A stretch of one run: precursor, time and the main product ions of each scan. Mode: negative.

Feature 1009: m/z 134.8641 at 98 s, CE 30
strong (>30%): 134.864
weak (<5%): 84.110 116.128

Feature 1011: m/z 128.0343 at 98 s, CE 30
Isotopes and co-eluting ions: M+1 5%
strong (>30%): 128.034
weak (<5%): 117.266

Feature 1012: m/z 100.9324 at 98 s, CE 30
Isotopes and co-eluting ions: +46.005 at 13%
strong (>30%): 100.932
medium (5-30%): 73.028
weak (<5%): 59.013

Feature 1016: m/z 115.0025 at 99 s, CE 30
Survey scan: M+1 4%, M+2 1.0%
strong (>30%): 71.013
medium (5-30%): 115.002

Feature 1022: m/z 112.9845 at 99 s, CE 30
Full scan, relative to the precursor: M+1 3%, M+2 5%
strong (>30%): 68.994
weak (<5%): 61.965 66.068 85.029

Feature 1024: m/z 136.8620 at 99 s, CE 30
strong (>30%): 136.862
weak (<5%): 93.034 93.045

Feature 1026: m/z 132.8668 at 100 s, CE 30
strong (>30%): 132.867
weak (<5%): 132.837 132.891

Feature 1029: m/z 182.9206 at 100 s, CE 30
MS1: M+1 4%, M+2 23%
strong (>30%): 83.024 182.921
medium (5-30%): 114.919

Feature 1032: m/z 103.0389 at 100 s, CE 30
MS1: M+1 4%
strong (>30%): 73.028
medium (5-30%): 103.039

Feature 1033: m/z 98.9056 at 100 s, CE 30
strong (>30%): 98.906
medium (5-30%): 71.013
weak (<5%): 59.061 78.964

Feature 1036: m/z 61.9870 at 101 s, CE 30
strong (>30%): 61.987

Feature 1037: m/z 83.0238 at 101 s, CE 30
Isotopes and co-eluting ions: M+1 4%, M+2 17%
strong (>30%): 83.024
medium (5-30%): 66.958
weak (<5%): 60.944 66.954

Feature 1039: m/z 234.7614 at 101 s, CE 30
strong (>30%): 134.864 136.862 234.761
medium (5-30%): 132.867 190.944
weak (<5%): 93.045 190.842

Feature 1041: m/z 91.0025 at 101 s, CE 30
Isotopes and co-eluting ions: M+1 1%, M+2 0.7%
strong (>30%): 57.155 62.996 65.236 69.621 80.275 84.929

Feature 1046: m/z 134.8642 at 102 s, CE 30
strong (>30%): 134.864
weak (<5%): 134.840 134.894

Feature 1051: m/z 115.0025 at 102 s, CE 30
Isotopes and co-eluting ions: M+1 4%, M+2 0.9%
strong (>30%): 71.013
medium (5-30%): 115.003

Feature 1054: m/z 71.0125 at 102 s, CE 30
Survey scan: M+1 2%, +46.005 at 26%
strong (>30%): 71.013
weak (<5%): 54.210 61.563 62.994

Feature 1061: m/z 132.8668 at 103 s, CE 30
strong (>30%): 132.867
weak (<5%): 71.013 115.003

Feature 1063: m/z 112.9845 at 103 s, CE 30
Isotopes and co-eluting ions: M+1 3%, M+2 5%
strong (>30%): 68.994
weak (<5%): 50.384 73.889 75.426 83.573

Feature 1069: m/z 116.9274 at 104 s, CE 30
strong (>30%): 116.927
medium (5-30%): 99.925
weak (<5%): 55.916 71.012 73.028

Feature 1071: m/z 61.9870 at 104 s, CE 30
strong (>30%): 61.987

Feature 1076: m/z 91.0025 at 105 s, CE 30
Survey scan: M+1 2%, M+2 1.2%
strong (>30%): 55.426 60.623 68.474 85.278

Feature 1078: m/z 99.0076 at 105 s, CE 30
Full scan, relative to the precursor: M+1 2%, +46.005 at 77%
strong (>30%): 71.013
medium (5-30%): 86.113 95.119 99.008

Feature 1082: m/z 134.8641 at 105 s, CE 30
strong (>30%): 134.864
weak (<5%): 131.897

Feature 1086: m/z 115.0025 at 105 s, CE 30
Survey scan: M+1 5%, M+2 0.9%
strong (>30%): 71.013
medium (5-30%): 115.003

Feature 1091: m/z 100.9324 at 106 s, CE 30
strong (>30%): 100.932
weak (<5%): 59.012 62.997 73.028

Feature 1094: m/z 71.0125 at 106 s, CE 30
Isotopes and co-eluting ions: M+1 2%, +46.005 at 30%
strong (>30%): 71.013
weak (<5%): 53.448 53.971 61.564

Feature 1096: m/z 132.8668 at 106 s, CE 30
strong (>30%): 132.867
weak (<5%): 71.012 73.095 115.003

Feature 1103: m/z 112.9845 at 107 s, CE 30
strong (>30%): 68.994
medium (5-30%): 52.352 63.758 92.484
weak (<5%): 51.967 67.296

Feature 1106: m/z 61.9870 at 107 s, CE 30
strong (>30%): 61.987

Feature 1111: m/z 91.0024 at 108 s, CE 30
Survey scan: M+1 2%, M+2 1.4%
strong (>30%): 60.087 65.947 67.746

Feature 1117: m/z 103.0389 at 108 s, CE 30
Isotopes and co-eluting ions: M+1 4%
strong (>30%): 59.013
medium (5-30%): 57.033 103.039
weak (<5%): 54.045 79.925

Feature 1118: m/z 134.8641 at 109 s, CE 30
strong (>30%): 134.864
medium (5-30%): 134.893

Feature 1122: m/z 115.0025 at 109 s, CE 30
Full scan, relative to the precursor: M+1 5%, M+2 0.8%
strong (>30%): 71.013
medium (5-30%): 115.003
weak (<5%): 97.931

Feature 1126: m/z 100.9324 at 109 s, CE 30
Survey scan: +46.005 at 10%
strong (>30%): 100.932
weak (<5%): 50.929 59.012 73.028

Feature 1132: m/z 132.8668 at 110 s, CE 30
strong (>30%): 132.867
weak (<5%): 71.013 115.003

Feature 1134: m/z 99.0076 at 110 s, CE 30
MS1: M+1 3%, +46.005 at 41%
strong (>30%): 71.013
medium (5-30%): 99.008

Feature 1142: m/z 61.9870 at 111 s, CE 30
strong (>30%): 61.987

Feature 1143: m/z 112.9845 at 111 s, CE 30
strong (>30%): 68.994
medium (5-30%): 86.869 97.929
weak (<5%): 84.882 85.029

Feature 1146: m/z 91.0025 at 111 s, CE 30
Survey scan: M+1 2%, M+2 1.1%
strong (>30%): 59.150 65.563 73.603 74.813

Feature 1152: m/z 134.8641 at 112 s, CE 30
strong (>30%): 134.864
medium (5-30%): 134.893
weak (<5%): 134.839

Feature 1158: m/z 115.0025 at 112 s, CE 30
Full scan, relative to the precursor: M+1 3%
strong (>30%): 71.012
medium (5-30%): 69.670 92.745 115.002

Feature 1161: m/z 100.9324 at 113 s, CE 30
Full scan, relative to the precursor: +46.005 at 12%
strong (>30%): 100.932
weak (<5%): 54.032 70.892 73.028

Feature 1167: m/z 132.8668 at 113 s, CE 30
strong (>30%): 132.867
weak (<5%): 71.012 115.003

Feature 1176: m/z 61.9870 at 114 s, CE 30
strong (>30%): 61.987

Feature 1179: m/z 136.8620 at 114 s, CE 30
strong (>30%): 136.862
medium (5-30%): 109.028
weak (<5%): 93.033 121.889

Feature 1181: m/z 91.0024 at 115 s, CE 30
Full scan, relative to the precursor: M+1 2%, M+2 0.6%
strong (>30%): 71.611 79.196 79.527

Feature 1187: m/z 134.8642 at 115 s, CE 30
strong (>30%): 134.864
medium (5-30%): 134.893

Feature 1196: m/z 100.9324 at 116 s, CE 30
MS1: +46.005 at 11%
strong (>30%): 100.932
weak (<5%): 73.028

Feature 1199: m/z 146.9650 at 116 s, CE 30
strong (>30%): 61.987
medium (5-30%): 55.018
weak (<5%): 71.012 102.948 129.018

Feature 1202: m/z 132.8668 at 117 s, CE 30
strong (>30%): 132.867
weak (<5%): 71.012

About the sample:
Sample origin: Arabidopsis thaliana
Acquired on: Thermo Q Exactive HF hybrid Orbitrap
Sample: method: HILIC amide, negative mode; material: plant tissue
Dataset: Arabidopsis Nit1 knockout metabolomics
